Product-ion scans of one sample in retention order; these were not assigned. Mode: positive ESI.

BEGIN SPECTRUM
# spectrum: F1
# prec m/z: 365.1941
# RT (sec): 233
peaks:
(109.1050;175)
(119.0826;129)
(133.0987;112)
(167.0710;293)
(167.1058;130)
(171.1005;114)
(176.1033;96)
(178.9939;120)
(193.1202;90)
(202.1199;116)
(205.0928;90)
(206.0878;96)
(218.1404;72)
(220.1797;165)
(221.1465;112)
(225.1173;92)
(235.1701;159)
(243.1210;76)
(246.1220;84)
(247.1330;72)
(249.0389;114)
(251.1204;82)
(256.0757;78)
(257.1876;102)
(260.1679;122)
(266.1384;78)
(293.1390;104)
(307.1435;72)
(321.1673;143)
(329.0338;116)
(342.1681;114)
(346.2356;90)
(348.2544;108)
(363.1768;524)
(363.2139;367)
(365.1909;1000)
END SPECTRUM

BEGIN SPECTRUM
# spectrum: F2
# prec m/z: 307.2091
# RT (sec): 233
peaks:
(99.0419;285)
(121.0100;229)
(122.0270;248)
(125.0522;285)
(133.1020;248)
(135.0758;252)
(143.1041;262)
(149.0925;276)
(153.0906;201)
(165.1359;187)
(171.0122;243)
(172.9898;336)
(175.1166;238)
(193.1266;220)
(197.1212;248)
(203.1437;388)
(204.1047;234)
(215.0132;182)
(221.0929;187)
(221.1481;365)
(224.1112;164)
(227.1633;215)
(239.1088;229)
(243.1731;192)
(245.1529;159)
(247.1740;187)
(248.0911;229)
(261.1725;290)
(265.1042;238)
(273.1829;234)
(289.1685;299)
(289.2732;192)
(291.1639;304)
(291.2441;178)
(295.0632;234)
(307.2092;1000)
END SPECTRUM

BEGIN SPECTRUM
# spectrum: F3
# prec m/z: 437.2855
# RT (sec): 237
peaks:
(121.1052;47)
(123.0412;51)
(139.0729;42)
(139.1115;59)
(151.1101;38)
(161.0551;44)
(171.0782;51)
(173.1161;36)
(199.0525;54)
(200.9907;36)
(208.1369;46)
(227.1653;39)
(231.0990;43)
(237.1113;46)
(240.0907;38)
(251.1255;41)
(254.1434;36)
(261.1154;38)
(267.1554;49)
(270.2239;38)
(275.0627;35)
(277.1862;35)
(292.1937;36)
(295.0823;57)
(316.0845;41)
(323.0752;39)
(326.1353;42)
(359.1777;44)
(364.2292;60)
(377.1888;42)
(389.1859;39)
(399.2784;37)
(400.2253;37)
(417.2363;111)
(435.2731;242)
(437.2863;1000)
END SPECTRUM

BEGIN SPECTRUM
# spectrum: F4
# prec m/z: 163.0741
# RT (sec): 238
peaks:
(105.0319;153)
(121.0142;113)
(127.0912;158)
(131.0472;106)
(131.9781;76)
(163.0718;1000)
END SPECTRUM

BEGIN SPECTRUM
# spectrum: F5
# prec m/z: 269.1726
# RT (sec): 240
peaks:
(97.0647;166)
(109.1003;62)
(119.0461;30)
(135.0882;79)
(137.0602;83)
(139.1078;68)
(141.0914;87)
(149.1302;54)
(153.0721;69)
(159.0761;96)
(161.0883;62)
(168.1402;83)
(171.1215;35)
(177.1271;131)
(178.1260;92)
(179.1363;114)
(191.1421;73)
(193.1182;121)
(193.1535;100)
(195.1343;85)
(210.1234;70)
(211.1131;68)
(211.1934;58)
(224.2145;37)
(225.1164;117)
(228.0892;34)
(229.2191;106)
(233.1922;34)
(235.1257;49)
(238.0638;56)
(240.1246;80)
(242.0925;77)
(250.1468;134)
(251.2166;30)
(267.1580;99)
(269.1710;1000)
END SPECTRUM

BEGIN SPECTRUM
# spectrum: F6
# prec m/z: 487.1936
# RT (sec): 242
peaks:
(101.0606;21)
(133.0671;32)
(138.0563;22)
(156.0740;36)
(162.0605;22)
(177.0523;136)
(177.0877;24)
(178.0648;44)
(179.0678;25)
(183.1035;21)
(185.0882;29)
(191.0600;32)
(195.1344;21)
(219.0964;25)
(230.1583;25)
(261.1034;73)
(265.1087;34)
(293.1774;26)
(325.1413;1000)
(326.1437;243)
(327.1476;38)
(485.2012;34)
END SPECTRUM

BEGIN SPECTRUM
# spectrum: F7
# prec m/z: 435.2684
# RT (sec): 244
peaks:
(97.1003;49)
(113.0614;56)
(126.0200;42)
(127.0722;42)
(153.0891;43)
(168.1423;43)
(177.0336;51)
(181.0389;82)
(193.0868;49)
(193.1233;49)
(198.9949;49)
(205.0151;47)
(207.0768;41)
(216.9974;38)
(231.1064;78)
(231.1212;67)
(239.0937;38)
(245.1313;121)
(249.0983;38)
(261.0927;67)
(276.1486;85)
(280.1384;57)
(283.0810;41)
(294.1652;43)
(309.1684;45)
(322.1199;41)
(335.2025;44)
(383.1906;54)
(401.2102;165)
(416.1993;45)
(417.2329;71)
(417.2538;56)
(419.2604;69)
(433.2512;205)
(433.2950;45)
(435.2674;1000)
END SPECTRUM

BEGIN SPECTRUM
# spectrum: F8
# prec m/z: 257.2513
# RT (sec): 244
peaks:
(103.0732;105)
(105.0353;110)
(117.0876;104)
(122.1022;65)
(127.0779;99)
(139.9979;107)
(156.0928;105)
(157.0804;93)
(163.0744;1000)
(164.0813;272)
(165.0911;77)
(165.1335;60)
(167.1053;100)
(170.1924;144)
(187.1678;22)
(197.0989;71)
(207.1265;59)
(211.1301;104)
(212.1875;172)
(221.1009;90)
(228.0642;68)
(239.1114;100)
(239.1336;196)
(240.1354;221)
(241.1167;46)
(257.2552;760)
END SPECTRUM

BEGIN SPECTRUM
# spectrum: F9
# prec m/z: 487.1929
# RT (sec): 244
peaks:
(101.0582;241)
(107.0439;237)
(143.0695;206)
(155.0962;257)
(177.0633;217)
(189.0873;206)
(193.1005;285)
(195.0948;368)
(209.0790;265)
(217.1521;233)
(229.1227;213)
(234.0849;289)
(249.1401;458)
(251.1198;217)
(254.0876;285)
(261.1090;1000)
(262.0903;249)
(265.1356;269)
(267.1502;225)
(273.1091;348)
(278.0735;253)
(281.1771;257)
(289.2026;253)
(308.0828;217)
(325.1475;802)
(327.2238;221)
(339.2251;229)
(385.1356;249)
(393.2482;229)
(400.2096;209)
(403.2321;217)
(412.1193;217)
(433.2516;324)
(435.0781;213)
(451.2536;356)
(485.2426;652)
END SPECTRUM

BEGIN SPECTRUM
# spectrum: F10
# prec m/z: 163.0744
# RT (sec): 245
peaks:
(91.0494;132)
(94.0666;141)
(105.0354;262)
(112.1155;38)
(131.0500;213)
(163.0715;1000)
END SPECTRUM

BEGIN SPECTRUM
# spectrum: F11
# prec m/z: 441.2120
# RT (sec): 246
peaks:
(99.0433;111)
(118.0988;173)
(127.0696;114)
(137.1002;156)
(151.0826;95)
(153.0570;121)
(155.1014;95)
(156.0689;87)
(159.1067;103)
(163.0840;94)
(175.1232;146)
(179.0737;76)
(187.1474;103)
(189.1147;86)
(193.0874;76)
(208.1394;89)
(217.0973;100)
(225.1134;81)
(230.1235;76)
(241.1614;79)
(281.1379;76)
(291.2314;81)
(297.1149;79)
(299.1871;92)
(374.1998;76)
(390.2592;76)
(403.2444;83)
(407.2336;84)
(409.2532;78)
(421.2440;98)
(425.2990;279)
(425.3334;81)
(426.3160;116)
(439.2581;205)
(439.3008;87)
(441.2081;1000)
END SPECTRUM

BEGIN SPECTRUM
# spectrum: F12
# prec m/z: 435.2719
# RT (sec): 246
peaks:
(151.1167;33)
(171.0925;41)
(175.1056;37)
(176.1047;45)
(178.9890;33)
(183.1034;32)
(188.1222;32)
(193.0820;31)
(200.0079;44)
(203.0974;41)
(205.1108;33)
(209.0850;72)
(231.1245;83)
(233.1251;42)
(235.0998;42)
(245.0961;49)
(247.1378;34)
(251.1217;63)
(255.0759;45)
(261.1202;70)
(266.0997;33)
(277.1100;43)
(279.1491;50)
(284.0615;34)
(285.0783;31)
(295.1399;37)
(335.1897;36)
(348.2186;32)
(350.1992;40)
(390.0838;32)
(417.1548;46)
(419.2104;33)
(433.2301;58)
(433.2663;84)
(433.7152;31)
(435.2719;1000)
END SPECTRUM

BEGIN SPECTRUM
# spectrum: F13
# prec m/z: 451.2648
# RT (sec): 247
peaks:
(101.0537;22)
(109.0959;26)
(119.0900;23)
(164.1083;30)
(167.0694;31)
(191.1028;36)
(193.1192;38)
(195.0596;42)
(199.1026;23)
(209.1185;24)
(221.1260;26)
(222.1378;21)
(251.1238;100)
(273.1095;25)
(309.1645;49)
(315.0901;30)
(335.1855;138)
(336.1801;25)
(337.1977;25)
(348.2844;27)
(351.1696;26)
(351.2070;25)
(365.1827;23)
(376.2206;29)
(377.1885;28)
(391.2084;50)
(392.2421;53)
(393.2232;46)
(413.2404;22)
(415.2286;27)
(433.2656;66)
(434.2563;26)
(435.2439;28)
(449.2480;105)
(449.2980;40)
(451.2669;1000)
END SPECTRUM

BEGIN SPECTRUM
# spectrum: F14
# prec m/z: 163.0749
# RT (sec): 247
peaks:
(105.0335;164)
(106.0361;95)
(131.0445;99)
(161.0852;65)
(163.0732;1000)
END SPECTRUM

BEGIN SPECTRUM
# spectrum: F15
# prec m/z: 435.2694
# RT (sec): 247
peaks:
(93.0703;44)
(97.0622;38)
(110.0695;55)
(127.0710;40)
(155.1008;44)
(176.0747;39)
(182.0527;49)
(195.0629;55)
(196.1365;54)
(208.0697;35)
(209.0392;43)
(209.0842;76)
(211.1351;49)
(213.1049;46)
(221.0023;35)
(227.1172;49)
(249.0671;39)
(251.1232;55)
(264.1424;35)
(281.0878;41)
(283.0200;48)
(319.1606;47)
(320.0941;37)
(320.1600;39)
(321.1498;39)
(331.0715;54)
(335.1620;56)
(347.1603;50)
(373.1539;35)
(401.2294;58)
(419.1818;40)
(419.2136;39)
(433.1466;39)
(433.2203;46)
(433.2667;74)
(435.2663;1000)
END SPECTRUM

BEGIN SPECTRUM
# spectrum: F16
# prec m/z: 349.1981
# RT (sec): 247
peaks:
(123.0769;49)
(123.1174;45)
(131.1104;40)
(135.0770;40)
(139.0271;46)
(141.0872;43)
(149.0949;77)
(165.0517;51)
(176.0647;83)
(181.1165;51)
(183.0977;98)
(187.1176;44)
(189.0862;34)
(191.1058;37)
(195.1282;51)
(198.1192;35)
(199.1545;34)
(219.0900;41)
(229.1535;45)
(231.1391;60)
(233.1115;42)
(233.1466;41)
(234.0732;54)
(243.0490;38)
(266.2059;33)
(270.0971;31)
(275.1667;88)
(291.1525;44)
(296.2285;44)
(297.1544;45)
(329.1677;31)
(333.1559;44)
(333.2026;64)
(347.1082;34)
(347.2276;33)
(349.1931;1000)
END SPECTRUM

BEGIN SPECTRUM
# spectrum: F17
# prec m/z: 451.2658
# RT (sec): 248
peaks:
(109.1043;34)
(143.1070;34)
(161.0726;53)
(163.0760;73)
(167.0710;32)
(175.1050;31)
(179.0488;40)
(191.1142;57)
(195.0901;45)
(205.1641;33)
(207.1348;33)
(208.0612;34)
(209.0804;32)
(212.1757;33)
(228.1295;31)
(233.1519;32)
(242.1012;32)
(249.1512;38)
(251.1275;58)
(261.1078;63)
(265.1826;37)
(269.1375;52)
(279.1534;33)
(289.1729;32)
(291.1556;89)
(309.1677;240)
(311.1437;42)
(361.2347;33)
(362.1428;32)
(365.1683;34)
(393.2180;32)
(396.2450;44)
(414.2639;37)
(433.2495;47)
(449.2545;195)
(451.2663;1000)
END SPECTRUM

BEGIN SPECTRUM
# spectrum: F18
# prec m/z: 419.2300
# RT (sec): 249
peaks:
(95.0477;439)
(109.0662;390)
(125.0861;390)
(129.0871;489)
(167.0769;369)
(167.1022;418)
(169.0818;439)
(171.0996;454)
(181.0511;751)
(187.1439;390)
(191.0612;631)
(191.1001;418)
(206.0718;475)
(207.0686;354)
(209.0810;418)
(217.1450;751)
(219.0934;362)
(225.0960;383)
(227.1294;986)
(236.1031;362)
(244.1679;340)
(245.1365;1000)
(255.0996;369)
(261.1109;397)
(295.0677;432)
(302.1097;482)
(309.0895;397)
(323.0764;376)
(333.1974;688)
(363.1248;340)
(386.1400;439)
(387.2369;836)
(399.1374;390)
(401.2094;603)
(417.1610;482)
(417.2266;744)
END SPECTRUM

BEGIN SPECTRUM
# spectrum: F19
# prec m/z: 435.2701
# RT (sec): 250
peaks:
(102.1180;57)
(119.0833;49)
(163.0667;66)
(165.0440;63)
(177.1241;51)
(181.0594;59)
(183.0643;50)
(197.1491;59)
(214.9908;66)
(229.0206;54)
(249.0980;68)
(249.1210;62)
(269.0512;64)
(277.1853;62)
(287.1688;63)
(291.2040;90)
(293.1488;68)
(295.0073;66)
(295.0778;71)
(303.2402;54)
(318.2219;56)
(331.1449;49)
(336.1369;50)
(349.2495;54)
(355.2664;52)
(361.1611;56)
(375.2494;77)
(387.2225;50)
(394.1625;69)
(400.1357;51)
(415.2964;49)
(417.2351;60)
(433.2002;61)
(433.2424;157)
(433.2886;102)
(435.2699;1000)
END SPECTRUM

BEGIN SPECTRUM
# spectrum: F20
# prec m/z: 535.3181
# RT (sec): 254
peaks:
(97.0294;88)
(99.0418;69)
(105.0175;103)
(125.0935;78)
(156.0831;63)
(157.0859;67)
(158.1119;79)
(161.0592;75)
(163.0761;64)
(163.1203;71)
(165.0557;101)
(167.0743;78)
(171.1220;73)
(177.0586;69)
(179.1045;69)
(191.0692;81)
(192.1394;81)
(203.0769;66)
(220.1008;78)
(239.1451;68)
(259.1546;64)
(281.1685;70)
(285.1815;75)
(330.1308;61)
(339.1501;64)
(349.2108;67)
(355.1280;78)
(399.2466;64)
(419.2397;140)
(433.2249;63)
(444.2116;76)
(477.2492;83)
(497.2827;112)
(515.3145;101)
(533.3138;187)
(535.3231;1000)
END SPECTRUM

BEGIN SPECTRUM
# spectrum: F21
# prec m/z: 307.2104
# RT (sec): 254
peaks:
(107.0741;180)
(121.0112;88)
(141.0899;131)
(147.1231;133)
(153.0044;115)
(167.1038;96)
(171.0114;121)
(172.0105;78)
(172.1139;143)
(179.1034;115)
(182.9491;129)
(203.1804;113)
(205.0823;84)
(227.1665;146)
(229.0204;107)
(235.1848;33)
(239.1180;227)
(240.1085;113)
(243.1281;86)
(251.2026;76)
(260.2030;49)
(261.1492;115)
(262.1471;59)
(263.1205;96)
(266.2409;156)
(286.0171;146)
(288.1293;80)
(289.1781;86)
(290.1948;94)
(291.1046;156)
(291.2003;98)
(304.1620;131)
(305.1811;150)
(307.2092;1000)
END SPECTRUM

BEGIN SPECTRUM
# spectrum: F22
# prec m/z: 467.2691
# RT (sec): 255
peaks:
(99.0432;165)
(121.0405;374)
(133.0832;132)
(137.0517;142)
(139.1200;206)
(151.0736;149)
(181.1331;132)
(183.1025;216)
(201.1260;137)
(204.1350;158)
(218.0861;176)
(229.1364;135)
(239.0880;158)
(251.1252;267)
(265.1055;165)
(266.1727;188)
(267.1188;135)
(267.1470;274)
(279.1548;137)
(293.0900;149)
(309.0740;139)
(309.1773;172)
(317.2075;142)
(333.2381;142)
(338.1201;144)
(351.1616;195)
(369.1914;174)
(417.2828;158)
(427.1906;172)
(449.2640;1000)
(451.2232;160)
(451.2692;313)
(461.7503;174)
(465.2179;299)
(465.2540;664)
(465.2815;754)
END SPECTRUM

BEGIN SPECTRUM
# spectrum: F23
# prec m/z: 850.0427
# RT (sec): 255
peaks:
(123.0809;66)
(177.0953;69)
(181.0480;54)
(195.1041;49)
(207.0684;58)
(208.0708;106)
(209.0879;68)
(218.0998;64)
(236.9649;110)
(299.9333;59)
(315.0989;59)
(319.9341;160)
(340.1400;51)
(343.1295;51)
(359.9580;68)
(363.1887;50)
(366.2567;56)
(369.1329;90)
(370.1388;68)
(373.1344;53)
(415.1344;53)
(417.1651;59)
(438.1830;72)
(451.1737;55)
(452.9576;52)
(489.1797;55)
(523.9716;50)
(544.9672;52)
(563.9702;78)
(605.2541;59)
(675.9926;199)
(758.3922;53)
(808.0085;1000)
(808.7661;57)
(809.0193;284)
(810.0157;51)
END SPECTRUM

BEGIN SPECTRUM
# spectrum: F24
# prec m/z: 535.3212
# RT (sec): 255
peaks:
(101.0628;76)
(118.0909;83)
(146.1202;59)
(156.0784;53)
(163.0349;59)
(211.0054;58)
(216.1551;58)
(221.1494;55)
(234.1539;57)
(241.0919;64)
(249.1487;71)
(262.1135;62)
(265.1342;61)
(282.0960;67)
(291.1419;58)
(293.1567;58)
(301.2309;60)
(309.1686;102)
(319.1655;81)
(322.1789;57)
(327.1281;80)
(335.1906;70)
(350.1464;58)
(351.1819;60)
(363.1791;55)
(400.1323;64)
(417.1758;79)
(477.2749;131)
(515.2969;57)
(516.3101;58)
(517.3004;106)
(517.3355;74)
(532.2811;55)
(533.2784;123)
(533.3167;336)
(535.3246;1000)
END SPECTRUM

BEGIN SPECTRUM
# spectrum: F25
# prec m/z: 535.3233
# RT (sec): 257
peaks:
(106.0640;105)
(123.0776;125)
(125.0929;116)
(167.0298;111)
(197.1256;138)
(203.1468;111)
(242.1476;108)
(243.1086;135)
(261.1431;111)
(269.1526;93)
(277.1352;113)
(290.1380;93)
(304.0911;137)
(309.1679;147)
(317.1359;107)
(325.1109;108)
(330.1769;90)
(333.2152;191)
(337.1060;90)
(346.2479;90)
(351.1802;96)
(372.1423;129)
(399.2520;98)
(402.2406;105)
(419.2060;101)
(421.2126;105)
(429.1401;105)
(435.2855;113)
(490.2831;101)
(491.2678;113)
(515.3090;99)
(519.2964;174)
(521.3451;95)
(532.3402;108)
(533.3093;680)
(535.3208;1000)
END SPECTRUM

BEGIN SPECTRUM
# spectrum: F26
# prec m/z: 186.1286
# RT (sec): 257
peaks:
(115.0372;230)
(163.1167;1000)
(163.9627;221)
(164.1111;419)
(167.0686;126)
(167.1071;225)
(181.1155;176)
(186.1286;815)
END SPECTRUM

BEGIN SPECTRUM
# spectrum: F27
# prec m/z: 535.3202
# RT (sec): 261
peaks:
(107.0821;82)
(141.0504;81)
(163.0720;82)
(166.0682;101)
(166.0982;103)
(169.0746;85)
(183.1077;101)
(209.1513;82)
(223.1295;80)
(239.1288;76)
(253.1438;76)
(261.1077;113)
(265.1679;98)
(291.1493;109)
(295.1361;89)
(307.1797;101)
(309.1608;184)
(309.1888;103)
(311.2284;108)
(333.2025;86)
(335.0988;90)
(342.1859;98)
(354.1932;90)
(369.2274;95)
(372.2070;95)
(419.2324;90)
(425.3032;79)
(434.2648;124)
(465.2945;76)
(471.1676;81)
(491.3160;79)
(519.2886;103)
(532.2760;93)
(533.2263;110)
(533.3000;314)
(535.3163;1000)
END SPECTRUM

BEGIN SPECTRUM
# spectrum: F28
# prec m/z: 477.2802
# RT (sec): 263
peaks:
(101.0623;201)
(111.0791;228)
(114.0900;404)
(135.0770;159)
(161.0946;174)
(162.0880;189)
(177.0893;210)
(183.1354;165)
(193.0771;177)
(193.1199;198)
(197.1132;159)
(208.1501;195)
(210.0668;150)
(215.0677;156)
(217.1182;219)
(233.0800;174)
(233.1572;198)
(262.0309;213)
(277.1844;162)
(279.1465;213)
(295.2266;189)
(303.2324;210)
(323.2327;153)
(327.0897;180)
(335.1817;180)
(336.0446;198)
(341.1187;162)
(385.2231;413)
(440.1335;159)
(441.2972;240)
(443.2660;222)
(460.2927;266)
(474.2006;186)
(475.1996;338)
(475.2617;1000)
(477.2807;877)
END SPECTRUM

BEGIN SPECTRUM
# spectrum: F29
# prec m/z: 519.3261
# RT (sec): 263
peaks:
(99.0435;125)
(109.0247;65)
(133.0959;56)
(137.0990;73)
(169.1053;55)
(171.0414;58)
(171.1196;48)
(189.0532;68)
(193.0527;51)
(201.1142;72)
(205.1235;102)
(211.1315;96)
(217.1186;48)
(235.1416;99)
(246.1703;61)
(269.1382;58)
(275.1632;50)
(277.1023;66)
(309.3427;61)
(313.2301;67)
(333.1813;52)
(363.2198;49)
(387.1919;96)
(401.2429;69)
(402.1965;48)
(403.0967;66)
(403.2036;56)
(433.1861;53)
(454.9332;51)
(483.3053;48)
(487.2492;48)
(499.1982;52)
(503.3124;77)
(503.9519;50)
(517.2943;144)
(519.3325;1000)
END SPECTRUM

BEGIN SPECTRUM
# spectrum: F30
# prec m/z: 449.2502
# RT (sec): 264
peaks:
(93.0631;118)
(113.0553;106)
(129.0886;83)
(151.1178;139)
(153.0917;83)
(161.1370;125)
(173.1326;134)
(186.1082;112)
(191.1031;173)
(209.1580;86)
(225.1651;86)
(234.1102;93)
(241.0854;90)
(248.0768;112)
(249.1547;94)
(251.1295;104)
(265.1390;126)
(283.1657;126)
(289.1291;122)
(291.1561;93)
(297.1302;98)
(331.1521;86)
(336.1999;107)
(347.1576;98)
(349.1887;85)
(362.1044;85)
(365.1147;104)
(367.1776;106)
(391.2245;101)
(393.1815;222)
(403.2318;85)
(404.2298;99)
(447.1421;152)
(447.2313;253)
(447.3061;125)
(449.2558;1000)
END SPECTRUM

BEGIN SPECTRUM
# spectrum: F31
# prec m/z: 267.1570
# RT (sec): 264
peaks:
(139.0090;1000)
(165.0929;698)
(179.0701;708)
(179.1068;771)
(189.1336;583)
(191.1422;667)
(210.0432;312)
(214.9909;760)
(215.1387;604)
(226.0744;479)
(234.0621;750)
(243.0657;458)
(249.1437;573)
(250.1464;938)
(251.3155;198)
(265.1358;375)
END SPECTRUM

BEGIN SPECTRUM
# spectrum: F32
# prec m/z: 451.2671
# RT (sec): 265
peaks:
(93.0705;130)
(99.0440;116)
(120.0386;145)
(126.1031;208)
(135.0758;123)
(147.0819;105)
(167.0717;107)
(169.0987;112)
(193.1179;99)
(223.1012;127)
(225.1103;233)
(231.1436;137)
(251.1741;108)
(252.1712;89)
(265.1377;163)
(268.2513;121)
(289.1436;87)
(297.1487;98)
(299.1254;118)
(303.1482;121)
(304.1817;90)
(309.1444;154)
(319.2513;94)
(351.2151;228)
(352.0930;94)
(352.1844;87)
(371.2599;103)
(391.2220;217)
(405.3001;107)
(413.2663;141)
(415.2068;116)
(418.2243;199)
(432.3081;170)
(434.2361;139)
(449.1927;154)
(449.2547;1000)
END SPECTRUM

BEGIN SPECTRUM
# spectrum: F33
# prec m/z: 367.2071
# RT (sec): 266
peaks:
(97.0631;421)
(99.0826;547)
(135.0833;421)
(144.0556;264)
(152.0587;346)
(155.0992;333)
(171.1154;308)
(174.1010;434)
(180.1784;302)
(187.0726;371)
(189.1599;308)
(198.0620;340)
(205.1169;377)
(211.0945;377)
(233.1185;365)
(247.0304;340)
(247.0670;421)
(265.1450;516)
(268.1477;396)
(269.0976;459)
(269.1829;270)
(270.1133;453)
(276.0660;289)
(281.1819;459)
(286.0349;352)
(321.2073;333)
(326.0248;384)
(330.2386;289)
(331.1920;434)
(347.2335;465)
(349.1504;346)
(349.2022;994)
(351.1173;402)
(365.1435;1000)
(365.1905;824)
(365.2330;340)
END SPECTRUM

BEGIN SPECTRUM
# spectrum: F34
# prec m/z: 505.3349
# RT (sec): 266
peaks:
(93.0756;106)
(97.0669;77)
(123.0831;100)
(133.0516;76)
(157.1039;71)
(219.1335;141)
(227.1527;86)
(230.1377;83)
(234.0837;88)
(238.0324;80)
(243.1178;89)
(246.1188;94)
(246.1492;91)
(252.0695;94)
(253.0701;72)
(255.1588;72)
(263.1357;84)
(267.1563;88)
(281.1901;82)
(284.1567;144)
(288.1450;71)
(303.0705;104)
(305.1415;95)
(309.1808;71)
(325.1474;79)
(381.1797;78)
(389.2091;110)
(390.2365;89)
(442.0898;80)
(443.2692;94)
(448.2266;96)
(471.2834;77)
(485.3262;86)
(487.3183;79)
(503.2751;116)
(505.3389;1000)
END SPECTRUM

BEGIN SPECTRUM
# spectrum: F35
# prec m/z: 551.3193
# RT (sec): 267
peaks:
(108.0518;115)
(127.0723;120)
(143.1027;115)
(184.0757;246)
(185.0715;128)
(189.0836;117)
(191.1035;147)
(229.9215;102)
(230.0904;104)
(237.1021;99)
(244.1332;96)
(285.1497;98)
(290.1982;96)
(306.1699;99)
(308.2200;98)
(333.1532;98)
(333.1926;134)
(335.1941;138)
(336.2009;131)
(339.1776;118)
(351.1935;112)
(359.1529;274)
(361.2046;138)
(385.1466;154)
(389.1761;98)
(391.1910;118)
(417.2416;102)
(421.2449;99)
(435.2305;109)
(453.3154;106)
(463.3335;101)
(515.3282;104)
(533.2781;98)
(549.1848;109)
(549.2929;539)
(551.3188;1000)
END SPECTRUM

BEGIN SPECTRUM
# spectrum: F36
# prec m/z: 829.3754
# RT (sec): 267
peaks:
(122.0663;79)
(163.0611;73)
(194.0957;68)
(209.0819;66)
(210.0965;69)
(219.2131;78)
(221.1553;74)
(224.0827;73)
(225.1224;96)
(232.0712;91)
(237.2288;99)
(243.0481;559)
(244.0561;84)
(255.2360;163)
(261.0597;146)
(273.2411;69)
(338.2013;70)
(349.2612;83)
(359.0815;77)
(369.2588;75)
(377.0685;1000)
(378.0725;172)
(381.1857;72)
(395.0858;95)
(433.2597;78)
(441.1258;74)
(455.2153;78)
(475.3091;99)
(476.1998;69)
(499.2516;168)
(521.1123;74)
(541.1251;67)
(557.1399;85)
(564.1659;75)
(574.1260;78)
(693.8763;82)
END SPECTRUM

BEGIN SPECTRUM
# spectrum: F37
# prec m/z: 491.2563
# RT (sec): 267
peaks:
(109.0974;99)
(127.0802;117)
(137.1036;111)
(145.0470;104)
(149.1041;157)
(168.1066;98)
(181.1281;104)
(184.0652;95)
(191.1076;93)
(207.0973;119)
(226.1377;98)
(227.1311;146)
(231.1727;113)
(233.1084;146)
(245.1333;154)
(247.1107;197)
(249.1452;126)
(251.1225;160)
(265.1420;148)
(293.1331;161)
(301.1687;105)
(304.1676;98)
(321.1618;92)
(335.1816;294)
(350.1995;102)
(377.1923;220)
(393.2218;134)
(417.2209;134)
(419.2600;119)
(453.2693;93)
(459.2556;143)
(471.2766;151)
(475.3061;108)
(489.2410;184)
(489.3016;340)
(491.2616;1000)
END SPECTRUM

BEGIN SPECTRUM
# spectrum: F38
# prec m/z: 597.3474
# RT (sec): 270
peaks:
(89.0615;234)
(97.0676;217)
(121.0961;203)
(147.0603;247)
(163.1098;224)
(168.0843;237)
(176.0457;220)
(177.1248;234)
(177.1685;210)
(179.1002;203)
(185.0818;214)
(207.1030;281)
(219.2181;237)
(225.1605;258)
(238.2301;241)
(248.1485;288)
(255.2283;800)
(261.1366;227)
(289.1393;217)
(291.1650;220)
(301.1443;349)
(325.1234;200)
(327.1465;203)
(327.2375;230)
(335.0982;203)
(364.2180;207)
(379.2110;268)
(437.2667;230)
(461.3017;224)
(487.3355;224)
(541.3356;203)
(578.3618;214)
(594.2975;254)
(594.3308;505)
(595.2730;230)
(595.3557;1000)
END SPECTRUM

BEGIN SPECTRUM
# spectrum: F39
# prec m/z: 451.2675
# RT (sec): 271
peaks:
(123.0373;91)
(125.0640;181)
(137.0961;120)
(139.0478;141)
(158.0845;111)
(168.1186;188)
(176.1486;97)
(183.1023;191)
(191.0992;91)
(193.1187;211)
(205.1019;97)
(211.1243;102)
(217.1107;138)
(227.0191;148)
(233.1550;107)
(234.1563;113)
(243.1214;107)
(249.1091;234)
(263.1526;120)
(264.1523;104)
(303.1827;129)
(335.1902;141)
(341.2007;93)
(349.1921;93)
(351.2121;265)
(360.2194;100)
(371.1989;97)
(389.2210;134)
(414.2369;97)
(417.2433;104)
(431.2383;131)
(433.2689;254)
(434.3046;111)
(449.1880;349)
(449.2496;1000)
(451.2722;973)
END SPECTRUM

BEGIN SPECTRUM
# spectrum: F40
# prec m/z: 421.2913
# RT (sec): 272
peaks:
(81.0676;55)
(109.0265;35)
(129.0539;49)
(165.1316;39)
(173.1104;38)
(173.1317;44)
(179.0740;42)
(183.1405;38)
(205.0903;34)
(223.1074;31)
(240.2149;43)
(243.0548;45)
(247.1378;32)
(255.1364;64)
(261.1131;42)
(266.1611;33)
(271.1672;32)
(273.0734;37)
(281.1296;30)
(283.1504;26)
(286.0297;38)
(303.1524;35)
(307.0399;32)
(337.1665;28)
(343.1971;42)
(345.6540;38)
(351.0882;32)
(377.1900;28)
(387.2498;48)
(403.2334;37)
(403.2823;29)
(405.3479;27)
(419.1973;98)
(419.2431;101)
(419.2758;159)
(421.2886;1000)
END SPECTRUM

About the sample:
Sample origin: Homo sapiens
MS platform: maXis
Preparation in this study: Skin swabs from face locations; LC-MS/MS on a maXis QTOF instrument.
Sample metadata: material: facial skin swab; treatment: no cleanser (washout, water only); time: end of washout, week 4
Project: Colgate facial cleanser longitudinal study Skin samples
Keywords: Facial cleanser, skin, temporal
MassIVE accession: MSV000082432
